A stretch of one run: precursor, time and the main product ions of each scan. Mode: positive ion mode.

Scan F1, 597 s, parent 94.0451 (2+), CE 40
59.5213 19
60.0218 3
62.0238 4
68.5265 15
69.0268 3
71.0291 100
71.5297 14
72.0279 7
80.0343 52
80.5351 8
82.5370 9
100.0242 4
118.0350 3

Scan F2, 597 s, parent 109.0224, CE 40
72.9372 5
74.9976 4
77.9986 5
86.0066 13
87.0040 100
90.9476 3
96.0092 27

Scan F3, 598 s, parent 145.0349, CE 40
56.9652 3
60.9579 7
62.9292 64
78.9970 7
81.0142 10
84.9593 15
90.0197 13
97.0077 31
121.9662 99
122.0191 100
145.0349 4

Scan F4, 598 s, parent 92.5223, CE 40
65.9614 91
71.1084 87
76.2172 93
76.3743 100
78.5112 87
79.8742 88
85.1249 76

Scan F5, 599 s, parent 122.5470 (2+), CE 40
56.9650 79
58.5047 10
67.5099 37
70.0125 6
76.5150 41
79.0179 77
79.5197 3
85.5206 5
88.0231 100
88.5248 5
90.5259 4
97.0285 9
99.5309 5

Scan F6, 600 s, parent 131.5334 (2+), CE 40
56.9651 11
60.0447 6
76.5151 24
77.0126 7
78.9990 4
85.5206 20
86.0180 5
86.0963 3
87.0040 49
87.5056 5
88.0043 55
88.0232 17
89.0021 14
96.0095 13
97.0096 100
97.5109 3
98.0072 25
98.5124 7
99.5121 18
100.5101 6
106.0146 15
107.0124 3
108.5174 11
113.9635 12
115.9638 17
116.9721 8
117.9597 4
133.9745 16
135.9699 4

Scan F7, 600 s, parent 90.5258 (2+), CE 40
56.9650 100
59.8708 15
62.4818 12
67.5100 22
76.5151 37
80.2299 13
88.0234 13
98.1917 15
126.2900 15

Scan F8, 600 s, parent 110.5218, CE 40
56.9651 8
72.9369 4
87.0040 100
88.0041 11
96.0094 28
97.0096 13

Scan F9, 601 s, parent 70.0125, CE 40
69.0449 100
70.0290 7
70.0402 4
70.0481 6
70.0652 17

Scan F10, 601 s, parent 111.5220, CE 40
56.9651 52
86.0180 15
87.0040 17
88.0039 86
88.0229 11
89.0021 18
97.0098 100
98.0070 49

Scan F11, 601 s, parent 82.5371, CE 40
51.6338 89
65.6917 82
75.0341 83
76.9086 100

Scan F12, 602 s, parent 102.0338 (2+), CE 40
56.9651 100
58.5049 5
59.0608 8
60.0447 38
61.0399 12
67.5100 35
76.5152 62
79.0179 26
85.5203 10
88.0231 40

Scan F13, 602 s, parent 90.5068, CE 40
52.0289 9
56.9651 100
66.4426 9
67.5100 10
76.5151 45
77.0759 10

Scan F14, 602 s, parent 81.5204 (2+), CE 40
56.9650 100
62.7125 16
64.6363 17
67.5103 19
76.5150 23
88.8323 16
130.8324 19
147.7565 17
163.3078 17

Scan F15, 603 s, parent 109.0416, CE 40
72.9372 5
74.9978 4
77.9989 3
86.0064 10
87.0039 100
90.9480 3
96.0093 25

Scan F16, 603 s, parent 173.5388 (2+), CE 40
51.4796 6
55.6723 6
56.9650 24
78.0380 6
78.0870 6
82.3929 7
90.9030 29
99.0033 34
101.7656 5
107.0492 7
114.5826 6
122.0191 100
129.0205 12
131.9294 6
137.5724 6
149.9300 6
149.9399 24
150.0146 62
159.5802 6
167.9507 6
211.7239 6
245.4051 6
247.3515 6
249.9095 6
287.4482 6

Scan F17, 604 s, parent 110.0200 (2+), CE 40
72.9370 5
77.9987 5
86.5056 8
87.0040 100
87.5058 6
88.0040 4
90.9477 3
96.0095 24
97.0097 5
98.5120 7
113.9634 33
131.9740 19

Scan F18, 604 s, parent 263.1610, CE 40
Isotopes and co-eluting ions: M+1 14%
56.3895 8
73.5251 9
101.6170 7
103.1391 8
118.6737 8
201.7121 9
208.2723 8
222.1702 8
263.1615 100

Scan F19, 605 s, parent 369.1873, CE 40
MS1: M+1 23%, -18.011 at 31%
61.6862 83
69.5780 78
88.7908 86
118.9574 81
124.0873 100
197.0446 79
203.2887 83

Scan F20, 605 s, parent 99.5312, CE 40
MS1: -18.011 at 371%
56.9652 100
65.9902 54
83.0129 78

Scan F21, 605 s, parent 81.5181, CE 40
52.2087 12
54.0343 52
56.9651 100
63.7088 12
67.5100 57
71.3403 13
76.5154 54
78.6972 11

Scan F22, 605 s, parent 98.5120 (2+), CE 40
51.1461 15
56.0497 15
56.9650 83
57.0450 90
72.0444 22
72.4558 14
76.7542 14
87.0041 100
113.9634 31

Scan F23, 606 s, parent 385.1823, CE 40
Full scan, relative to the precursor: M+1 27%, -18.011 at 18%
92.0761 100
119.9142 71
123.0407 92
136.9760 72
172.1877 74
245.2946 67

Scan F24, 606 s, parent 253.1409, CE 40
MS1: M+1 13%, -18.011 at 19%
52.2571 72
67.4788 84
84.1404 76
138.9137 86
188.2566 100
216.2001 92
232.4232 97

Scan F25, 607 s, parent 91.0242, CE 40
53.3053 12
56.9650 100
58.5046 14
67.5105 19
76.5151 29

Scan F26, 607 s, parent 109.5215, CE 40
72.9371 7
74.9977 3
77.9985 4
86.0065 5
87.0040 100
90.9474 3
96.0095 28

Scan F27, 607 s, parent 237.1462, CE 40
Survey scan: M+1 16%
115.0917 83
172.9520 100
180.8440 82
188.1563 96

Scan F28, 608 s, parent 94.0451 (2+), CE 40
59.5213 19
62.0239 3
68.5265 16
71.0291 100
71.5297 13
72.0279 8
80.0344 57
80.5350 8
81.0330 3
82.5371 10
100.0244 4
118.0350 4

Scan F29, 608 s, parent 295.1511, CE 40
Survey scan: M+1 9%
50.9389 83
54.2017 100
55.3095 86
69.0781 94
135.2381 93
183.4296 93
262.3830 89

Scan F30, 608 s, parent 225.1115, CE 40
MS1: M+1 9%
56.9423 11
58.9430 9
72.9370 8
84.9597 93
90.9469 7
102.9705 15
113.9635 35
116.9718 100
117.9794 64
125.0700 8
131.9740 18
132.9667 12
132.9757 8
159.9682 11
161.9691 11
162.0066 37
225.1113 40

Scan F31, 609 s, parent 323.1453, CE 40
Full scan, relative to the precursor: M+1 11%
55.9895 35
93.9841 39
233.2263 45
323.1457 100

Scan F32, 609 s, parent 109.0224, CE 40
72.9369 6
74.9978 6
77.9986 5
86.0064 11
87.0041 100
95.0117 3
96.0092 21

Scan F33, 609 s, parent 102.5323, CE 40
56.9651 100
60.0447 4
61.0398 10
79.0179 25
88.0231 43
97.0286 4

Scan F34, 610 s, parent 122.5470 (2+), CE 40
56.9650 75
58.5048 8
67.5100 35
70.0126 7
76.5150 38
79.0179 73
79.5198 4
85.5204 5
88.0231 100
88.5249 4
90.5259 5
97.0285 9
99.5309 5

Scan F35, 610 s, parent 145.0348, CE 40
56.9652 4
60.9579 7
62.9292 83
78.9970 7
81.0142 8
84.9596 15
90.0196 12
97.0077 25
121.9661 100
122.0191 85
145.0356 4

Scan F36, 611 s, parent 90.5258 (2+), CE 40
56.9651 100
67.5100 43
72.5524 22
76.5151 48
108.2204 19
144.6125 21

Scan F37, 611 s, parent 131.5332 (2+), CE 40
56.9651 12
60.0446 5
67.5100 4
76.5151 22
77.0129 5
78.9987 3
85.5206 19
86.0180 3
87.0040 45
87.5056 4
88.0043 55
88.0232 14
88.5206 4
89.0021 13
96.0094 14
97.0096 100
97.5115 5
98.0072 26
98.5121 7
99.5121 18
100.5099 6
106.0146 14
107.0122 3
108.5174 8
113.9635 10
115.9637 16
116.9718 9
117.9593 5
133.9745 17
135.9700 3
138.9798 5

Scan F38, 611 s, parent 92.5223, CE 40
67.0261 98
67.7847 100
78.2771 94

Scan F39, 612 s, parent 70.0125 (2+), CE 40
73.1586 100
94.2595 93
97.6511 92
99.2550 91
104.7642 92
116.9924 100
118.3554 100
122.5052 96
136.4700 97

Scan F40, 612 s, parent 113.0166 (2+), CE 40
59.9306 5
60.0448 5
61.8615 4
67.0543 5
68.0492 4
71.0607 5
72.9373 8
78.5117 8
89.0019 82
89.5025 6
90.0005 21
90.9477 4
91.0009 21
95.0598 6
95.0817 4
98.0073 100
99.0058 29
100.0063 5
100.5097 4
103.7996 4
117.9599 27
118.9673 5
119.9567 6
122.3547 4
124.9333 4
135.9699 19
144.7906 4
187.1276 4
216.7956 3

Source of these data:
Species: Canis lupus familiaris
Instrument: Thermo Q Exactive Orbitrap
Material: serum
This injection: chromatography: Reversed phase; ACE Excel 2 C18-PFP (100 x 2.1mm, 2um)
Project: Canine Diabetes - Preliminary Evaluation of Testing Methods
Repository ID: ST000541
